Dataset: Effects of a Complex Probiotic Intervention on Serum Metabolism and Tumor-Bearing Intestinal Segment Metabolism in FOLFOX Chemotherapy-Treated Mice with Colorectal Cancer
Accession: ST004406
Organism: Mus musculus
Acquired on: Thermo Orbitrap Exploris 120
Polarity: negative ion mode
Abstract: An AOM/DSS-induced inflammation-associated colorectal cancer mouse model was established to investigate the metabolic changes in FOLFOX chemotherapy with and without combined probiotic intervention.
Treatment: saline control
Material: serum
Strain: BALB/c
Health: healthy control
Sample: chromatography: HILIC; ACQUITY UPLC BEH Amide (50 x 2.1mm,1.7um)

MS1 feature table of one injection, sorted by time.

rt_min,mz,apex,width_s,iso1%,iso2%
1.70,215.032,1.1e6,9,-,-
1.70,191.019,9.9e5,7,-,-
1.70,228.042,9.7e5,3,-,-
1.70,311.221,9.3e5,5,-,-
1.70,789.566,9.3e5,3,-,-
1.70,715.570,9.0e5,2,34,-
1.70,834.632,8.9e5,3,-,-
1.70,835.630,8.8e5,3,-,-
1.70,332.075,8.1e5,2,-,-
1.70,296.099,7.8e5,3,-,-
1.70,303.011,7.7e5,3,-,-
1.70,163.840,6.7e5,3,-,-
1.70,165.837,6.0e5,3,-,-
1.70,777.565,6.0e5,4,-,-
1.70,137.986,5.8e5,3,-,-
1.70,157.061,5.7e5,4,-,-
1.70,823.626,5.6e5,3,-,-
1.70,96.922,5.1e5,4,-,-
1.70,144.045,5.0e5,3,-,-
1.70,874.665,4.9e5,21,42,37
1.70,231.027,4.6e5,3,-,-
1.70,807.612,4.6e5,3,-,-
1.70,217.029,4.6e5,8,-,-
1.70,820.555,4.5e5,4,-,-
1.70,119.034,4.4e5,5,-,-
1.70,165.019,4.3e5,5,-,-
1.70,84.839,4.1e5,3,-,-
1.70,287.089,4.0e5,3,-,-
1.70,74.024,3.8e5,3,-,-
1.70,162.842,3.6e5,3,-,-
1.70,164.839,3.2e5,3,-,-
1.70,142.050,2.8e5,9,-,-
1.70,797.650,2.8e5,6,-,-
1.70,105.019,2.4e5,13,-,-
1.70,315.208,2.4e5,25,-,-
1.70,193.038,2.4e5,3,-,-
1.70,831.612,2.1e5,14,-,-
1.70,815.580,2.1e5,11,-,-
1.71,82.170,1.7e6,5,-,-
1.71,617.270,1.3e6,7,-,-
1.71,761.536,1.2e6,3,-,-
1.71,883.528,1.2e6,3,61,-
1.71,790.569,1.1e6,3,-,-
1.71,823.521,9.2e5,4,-,-
1.71,395.099,7.9e5,3,-,-
1.71,82.282,7.8e5,5,-,-
1.71,839.496,7.4e5,4,40,70
1.71,119.946,6.9e5,4,-,-
1.71,778.569,5.7e5,4,-,-
1.71,825.520,5.6e5,3,-,-
1.71,883.618,5.4e5,5,57,-
1.71,230.024,5.4e5,6,-,-
1.71,749.533,5.3e5,4,-,-
1.71,226.011,4.9e5,11,-,-
1.71,871.422,4.7e5,5,62,-
1.71,85.175,4.5e5,3,-,-
1.71,809.452,4.1e5,4,-,-
1.71,887.395,3.7e5,2,-,-
1.71,283.067,3.7e5,9,-,-
1.71,116.035,3.4e5,16,-,-
1.71,855.449,3.0e5,4,-,-
1.71,276.075,2.5e5,3,-,-
1.71,323.221,2.3e5,8,-,-
1.71,147.066,2.0e5,5,-,-
1.71,440.177,1.6e5,8,-,-
1.72,762.539,1.6e6,7,-,-
1.72,285.206,1.5e6,5,19,-
1.72,163.060,1.4e6,4,-,-
1.72,373.149,7.5e5,3,-,-
1.72,793.477,6.1e5,4,39,-
1.72,81.724,6.1e5,6,-,-
1.72,838.483,6.0e5,5,-,-
1.72,283.986,4.3e5,3,-,-
1.72,226.056,4.2e5,3,-,-
1.72,853.450,3.1e5,4,-,-
1.72,577.299,2.8e5,3,-,-
1.72,843.658,2.5e5,6,-,-
1.72,783.475,2.5e5,5,-,-
1.72,81.836,2.4e5,5,-,-
1.72,781.478,2.4e5,5,-,-
1.72,183.102,2.3e5,4,-,-
1.72,170.081,2.1e5,4,-,-
1.72,369.226,1.8e5,4,-,-
1.72,229.011,1.8e5,5,-,-
1.72,82.393,1.6e5,4,-,-
1.74,787.594,1.8e6,5,48,-
1.74,298.069,7.4e5,12,-,-
1.74,822.508,7.4e5,5,-,-
1.74,227.043,7.3e5,12,-,-
1.74,84.951,5.9e5,5,-,-
1.74,685.525,5.5e5,7,-,-
1.74,605.298,5.2e5,5,-,-
1.74,869.670,4.9e5,6,47,-
1.74,275.102,4.6e5,3,-,-
1.74,122.975,4.4e5,13,-,-
1.74,300.066,3.7e5,3,-,-
1.74,200.032,3.5e5,12,-,-
1.74,335.100,3.4e5,3,-,-
1.74,115.003,2.8e5,5,-,-
1.74,593.271,2.4e5,12,-,-
1.74,229.040,2.4e5,7,-,-
1.74,819.492,2.0e5,5,-,-
1.74,87.735,1.8e5,3,-,-
1.74,820.495,1.8e5,5,-,-
1.74,119.976,1.7e5,3,-,-
1.75,87.008,1.8e6,9,-,-
1.75,775.593,1.2e6,5,46,-
1.75,871.687,1.1e6,10,58,20
1.75,415.159,8.0e5,3,-,-
1.75,737.604,7.8e5,5,-,-
1.75,805.603,5.6e5,7,52,-
1.75,75.008,5.3e5,13,-,-
1.75,80.391,3.9e5,7,-,-
1.75,240.035,3.9e5,11,-,-
1.75,116.972,3.7e5,11,-,-
1.75,87.045,3.6e5,9,-,-
1.75,923.592,3.5e5,4,-,-
1.75,159.029,2.6e5,13,-,-
1.75,329.151,2.2e5,21,-,-
1.75,469.099,2.2e5,3,-,-
1.75,580.863,2.1e5,4,-,-
1.75,163.039,2.1e5,9,-,-
1.75,595.382,2.1e5,6,-,-
1.75,901.543,1.7e5,10,-,-
1.75,80.503,1.4e5,5,-,-
1.76,180.033,1.6e6,3,-,-
1.76,182.075,1.6e6,3,-,-
1.76,214.027,1.1e6,3,-,-
1.76,112.985,9.3e5,15,-,-
1.76,134.061,9.1e5,3,-,-
1.76,131.034,5.1e5,17,-,-
1.76,99.008,4.5e5,20,-,-
1.76,179.988,4.3e5,15,-,-
1.76,861.547,3.2e5,6,-,-
1.76,744.562,2.7e5,4,-,-
1.76,662.255,2.0e5,6,-,-
1.76,145.014,2.0e5,11,-,-
1.76,145.050,1.9e5,9,-,-
1.76,277.216,1.8e5,11,-,-
1.76,760.522,1.5e5,3,-,-
1.77,176.038,1.4e6,3,-,-
1.77,84.732,1.2e6,5,-,-
1.77,219.058,1.1e6,3,-,-
1.77,189.058,1.1e6,3,-,-
1.77,181.086,1.0e6,3,-,-
1.77,116.928,1.0e6,14,-,-
1.77,188.092,1.0e6,3,-,-
1.77,819.537,8.5e5,5,47,39
1.77,673.525,4.7e5,7,33,-
1.77,303.144,4.3e5,3,-,-
1.77,701.410,4.2e5,4,-,-
1.77,878.599,4.1e5,3,62,-
1.77,184.097,4.1e5,3,-,-
1.77,192.958,3.3e5,10,-,-
1.77,84.396,3.2e5,5,-,-
1.77,84.843,2.9e5,5,-,-
1.77,237.061,2.7e5,10,-,-
1.77,90.027,2.0e5,15,-,-
1.77,187.018,1.6e5,15,-,-
1.78,750.537,1.2e6,7,-,-
1.78,224.001,1.2e6,3,-,-
1.78,265.118,1.1e6,3,-,-
1.78,843.579,8.4e5,5,57,-
1.78,572.347,7.6e5,7,31,-
1.78,267.991,5.8e5,3,-,-
1.78,706.443,5.2e5,3,-,-
1.78,835.512,3.6e5,6,54,-
1.78,211.108,2.7e5,13,-,-
1.78,241.216,2.0e5,11,-,-
1.78,232.064,1.5e5,3,-,-
1.78,84.507,1.5e5,3,-,-
1.78,95.025,1.3e5,7,-,-
1.78,211.928,1.2e5,4,-,-
1.79,629.319,1.4e6,7,-,-
1.79,528.307,7.8e5,6,-,-
1.79,177.040,7.7e5,12,-,-
1.79,129.055,5.2e5,17,-,-
1.79,123.901,5.0e5,21,-,-
1.79,859.555,4.8e5,3,49,-
1.79,660.258,3.6e5,5,-,-
1.79,83.063,3.1e5,5,-,-
1.79,187.097,3.1e5,5,-,-
1.79,642.484,2.6e5,3,-,-
1.79,1127.659,2.5e5,3,101,-
1.79,654.229,2.2e5,5,-,-
1.79,669.445,2.0e5,5,-,-
1.79,147.029,2.0e5,11,-,-
1.79,304.235,1.7e5,11,-,-
1.79,660.301,1.7e5,4,-,-
1.79,151.061,1.7e5,3,-,-
1.79,510.344,1.2e5,3,-,-
1.80,642.426,1.1e6,6,39,32
1.80,636.258,5.6e5,7,36,57
1.80,614.453,4.8e5,3,-,-
1.80,614.275,4.0e5,3,-,-
1.80,652.232,3.7e5,6,-,-
1.80,701.558,3.6e5,3,-,-
1.80,235.973,3.6e5,11,-,-
1.80,143.034,3.3e5,3,-,-
1.80,640.412,3.0e5,5,59,-
1.80,121.029,2.2e5,12,-,-
1.80,111.019,1.4e5,7,-,-
1.81,666.469,1.7e6,5,32,-
1.81,435.250,1.5e6,3,23,-
1.81,492.344,1.1e6,6,27,-
1.81,616.291,1.1e6,5,-,-
1.81,115.040,1.1e6,9,-,-
1.81,457.234,1.1e6,3,27,-
1.81,1101.655,1.0e6,4,64,-
1.81,632.263,7.3e5,5,31,78
1.81,193.050,7.2e5,4,-,-
1.81,401.208,6.1e5,3,-,-
1.81,113.024,4.9e5,12,-,-
1.81,587.355,4.7e5,4,-,-
1.81,76.970,4.5e5,3,-,-
1.81,542.322,4.1e5,3,-,-
1.81,624.387,3.6e5,3,-,-
1.81,1108.709,3.6e5,3,49,-
1.81,796.367,3.5e5,3,-,-
1.81,643.309,3.5e5,5,-,-
1.81,119.016,3.5e5,8,-,-
1.81,463.281,3.3e5,3,-,-
1.81,139.037,3.2e5,3,-,-
1.81,428.227,3.1e5,3,-,-
1.81,459.251,3.1e5,4,-,-
1.81,656.308,2.9e5,3,-,-
1.81,215.021,2.7e5,10,-,-
1.81,1121.626,2.6e5,3,-,-
1.81,519.268,1.7e5,3,-,-
1.81,638.320,1.7e5,5,-,-
1.82,1081.689,1.7e6,5,57,42
1.82,293.175,1.1e6,20,-,-
1.82,146.965,8.9e5,7,-,-
1.82,618.288,8.2e5,4,-,-
1.82,640.334,5.4e5,6,37,-
1.82,259.012,3.6e5,4,-,-
1.82,1125.714,3.3e5,3,-,-
1.82,576.284,2.5e5,4,-,-
1.82,131.071,2.3e5,3,-,-
1.82,659.282,2.2e5,5,-,-
1.82,622.370,2.2e5,4,-,-
1.82,889.697,2.1e5,4,-,-
1.82,628.410,2.1e5,5,-,-
1.82,244.082,1.8e5,10,-,-
1.82,607.378,1.7e5,4,-,-
1.83,1075.634,1.5e6,5,85,-
1.83,1078.658,1.4e6,4,-,-
1.83,544.315,1.4e6,5,30,34
1.83,538.350,1.0e6,5,42,-
1.83,506.323,9.5e5,6,-,-
1.83,664.378,9.0e5,5,-,-
1.83,514.305,7.6e5,5,37,-
1.83,614.394,6.5e5,5,32,35
1.83,628.232,6.0e5,4,25,55
1.83,1104.668,5.9e5,5,55,-
1.83,662.360,4.6e5,5,-,-
1.83,664.451,4.1e5,5,36,-
1.83,652.454,3.3e5,5,-,-
1.83,740.362,2.5e5,7,-,-
1.83,517.254,2.4e5,5,-,-
1.83,865.649,2.0e5,3,-,-
1.83,863.635,1.8e5,9,-,-
1.83,515.238,1.8e5,3,-,-
1.85,1101.711,1.3e6,3,47,-
1.85,638.438,1.2e6,5,36,-
1.85,612.259,8.7e5,4,36,46
1.85,273.170,8.5e5,4,-,-
1.85,1099.691,7.3e5,4,-,-
1.85,182.012,5.9e5,3,-,-
1.85,608.355,3.9e5,4,-,-
1.85,639.278,3.0e5,3,-,-
1.85,652.277,2.9e5,3,-,-
1.85,566.345,2.6e5,5,-,-
1.85,570.366,2.3e5,3,-,-
1.85,255.046,1.7e5,7,-,-
1.85,985.657,1.3e5,4,-,-
1.86,660.347,1.2e6,5,38,-
1.86,409.234,1.0e6,5,23,-
1.86,588.258,8.1e5,4,-,-
1.86,636.303,7.6e5,4,34,-
1.86,201.025,7.3e5,11,-,-
1.86,676.321,6.1e5,4,35,-
1.86,262.059,5.7e5,3,-,-
1.86,604.232,5.4e5,4,-,-
1.86,590.253,5.0e5,3,-,-
1.86,217.061,4.6e5,7,-,-
1.86,606.230,4.5e5,3,-,-
1.86,571.334,3.5e5,5,-,-
1.86,615.278,3.0e5,5,-,-
1.86,655.251,2.5e5,4,-,-
1.86,570.337,2.4e5,5,-,-
1.86,254.062,1.6e5,4,-,-
1.86,1057.665,1.5e5,4,-,-
1.86,114.056,1.5e5,4,-,-
1.87,151.006,1.3e6,3,-,-
1.87,612.302,9.0e5,4,34,31
1.87,226.082,8.8e5,4,-,-
1.87,652.320,8.5e5,4,29,-
1.87,155.001,6.4e5,16,-,-
1.87,1019.606,4.9e5,3,52,-
1.87,628.278,4.4e5,3,-,-
1.87,537.329,4.4e5,4,-,-
1.87,659.510,4.3e5,4,-,-
1.87,494.322,3.8e5,4,-,-
1.87,161.081,3.4e5,3,-,-
1.87,297.206,3.4e5,10,-,-
1.87,588.360,3.3e5,6,-,-
1.87,327.232,3.2e5,34,-,-
1.87,636.419,3.1e5,4,-,-
1.87,959.643,3.1e5,4,-,-
1.87,613.383,3.1e5,6,-,-
1.87,286.103,3.0e5,3,-,-
1.87,85.029,3.0e5,13,-,-
1.87,564.329,2.8e5,3,-,-
1.87,712.332,2.6e5,3,-,-
1.87,887.681,2.6e5,6,61,-
1.87,781.434,2.5e5,3,-,-
1.87,757.389,2.5e5,3,-,-
1.87,928.566,2.3e5,3,-,-
1.87,106.041,2.0e5,7,-,-
1.87,736.333,2.0e5,3,-,-
1.87,904.564,2.0e5,3,-,-
1.87,631.251,1.9e5,3,-,-
1.87,663.319,1.8e5,3,-,-
1.87,221.066,1.6e5,9,-,-
1.88,1099.628,1.1e6,3,76,-
1.88,277.082,7.5e5,3,-,-
1.88,1124.637,7.4e5,3,-,-
1.88,540.328,6.2e5,4,-,-
1.88,995.607,5.4e5,3,-,-
1.88,156.066,4.4e5,3,-,-
1.88,576.329,3.6e5,5,-,-
1.88,450.298,3.2e5,4,-,-
1.88,552.282,2.4e5,3,-,-
1.88,975.638,2.3e5,3,-,-
1.88,325.088,2.3e5,12,-,-
1.88,1067.676,2.1e5,4,-,-
1.88,630.274,1.9e5,3,-,-
1.88,568.330,1.5e5,3,-,-
1.88,138.587,1.4e5,3,-,-
1.88,116.071,1.2e5,5,-,-
1.88,844.607,1.1e5,3,-,-
1.89,572.347,1.5e6,4,32,31
1.89,1073.623,1.3e6,6,83,-
1.89,1145.682,1.2e6,3,72,51
1.89,552.307,1.0e6,3,-,-
1.89,552.329,7.0e5,3,-,-
1.89,708.347,6.8e5,3,-,-
1.89,630.373,6.1e5,3,56,-
1.89,248.095,4.3e5,3,-,-
1.89,599.368,4.2e5,3,-,-
1.89,460.282,4.0e5,3,-,-
1.89,97.040,4.0e5,9,-,-
1.89,1123.632,4.0e5,7,-,-
1.89,598.370,3.7e5,5,-,-
1.89,303.143,3.2e5,3,-,-
1.89,227.201,3.1e5,13,-,-
1.89,109.040,2.5e5,7,-,-
1.89,1043.607,2.3e5,3,-,-
1.89,172.957,2.2e5,5,-,-
1.90,201.112,1.6e6,4,-,-
1.90,604.322,1.5e6,5,-,-
1.90,777.572,1.3e6,4,45,-
1.90,895.568,9.8e5,3,-,-
1.90,1169.677,9.4e5,3,-,-
1.90,684.346,8.9e5,3,-,-
1.90,700.320,4.4e5,2,-,-
1.90,457.235,3.4e5,3,-,-
1.90,1023.636,2.5e5,5,-,-
1.91,664.378,1.3e6,3,31,-
1.91,869.550,9.9e5,3,-,-
1.91,437.266,8.8e5,4,-,-
1.91,680.352,6.8e5,5,-,-
1.91,221.154,3.1e5,13,-,-
1.92,101.061,1.6e6,3,-,-
1.92,565.360,8.8e5,4,-,-
1.92,867.537,7.1e5,3,-,-
1.92,898.546,6.6e5,4,-,-
1.92,594.375,5.3e5,5,-,-
1.93,967.548,1.4e6,3,50,-
1.93,221.640,1.2e6,3,-,-
1.93,1123.689,1.1e6,5,61,-
1.93,269.247,4.2e5,12,-,-
1.93,145.595,3.6e5,3,-,-
1.94,506.324,1.5e6,4,-,-
1.94,103.035,6.6e5,13,-,-
1.94,1091.724,5.5e5,3,-,-
1.94,662.363,4.0e5,3,-,-
1.94,294.178,2.9e5,10,-,-
1.96,452.277,1.8e6,3,-,-
1.96,544.315,9.9e5,3,-,-
1.96,1087.688,8.8e5,3,-,-
1.96,98.024,8.2e5,17,-,-
1.96,806.493,6.3e5,4,-,-
1.96,73.029,5.3e5,17,-,-
1.97,782.494,1.4e6,4,-,-
1.97,566.345,9.6e5,4,-,-
1.97,1063.689,8.9e5,3,-,-
1.97,600.328,7.1e5,5,-,-
1.97,1043.607,6.1e5,3,-,-
